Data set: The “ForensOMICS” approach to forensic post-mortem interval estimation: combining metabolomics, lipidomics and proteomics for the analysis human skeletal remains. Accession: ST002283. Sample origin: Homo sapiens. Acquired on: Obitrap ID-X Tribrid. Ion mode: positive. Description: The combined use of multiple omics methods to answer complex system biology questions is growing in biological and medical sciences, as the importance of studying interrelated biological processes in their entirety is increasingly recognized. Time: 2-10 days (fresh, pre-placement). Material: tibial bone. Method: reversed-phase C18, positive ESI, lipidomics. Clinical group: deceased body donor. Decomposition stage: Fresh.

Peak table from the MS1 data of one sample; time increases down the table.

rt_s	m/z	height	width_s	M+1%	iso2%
454	563.4673	1.5e6	4	38	-
454	608.5253	1.2e6	4	-	-
454	651.1219	6.8e5	14	-	-
454	747.5667	6.5e5	5	-	-
454	1009.8103	5.8e5	6	-	-
454	672.4902	5.4e5	16	-	-
455	790.6203	8.8e5	10	-	-
455	523.0016	7.9e5	9	-	-
455	967.6646	7.5e5	4	-	-
455	987.7600	7.1e5	7	-	-
455	698.5931	6.9e5	5	-	-
455	422.3849	6.9e5	36	-	-
455	594.9471	6.9e5	41	-	-
455	997.7714	5.8e5	28	-	-
455	598.4201	7.1e5	6	-	-
456	712.5726	9.8e5	6	-	-
456	779.0489	5.5e5	12	-	-
457	809.6558	1.1e6	7	-	-
457	808.5833	8.6e5	5	-	-
457	627.1027	6.2e5	13	-	-
457	601.4710	5.8e5	4	-	-
458	921.6848	1.4e6	26	-	-
458	731.5434	7.1e5	3	-	-
458	755.6225	6.7e5	5	-	-
458	985.7325	6.2e5	5	-	-
458	977.7446	6.0e5	10	-	-
458	567.3622	7.2e5	12	-	-
458	1006.8302	6.6e5	24	93	-
458	552.6871	5.9e5	4	-	-
459	748.5832	1.4e6	6	41	39
459	1074.3065	1.1e6	4	-	-
459	739.5914	9.4e5	8	-	-
459	840.6536	7.9e5	25	-	-
459	822.6825	7.4e5	19	-	-
459	801.5848	7.0e5	6	-	-
460	505.8920	1.7e6	30	-	-
460	1073.3077	9.6e5	4	-	-
460	537.6770	9.4e5	20	82	-
460	621.3934	8.2e5	49	-	-
460	452.3590	5.3e5	17	-	-
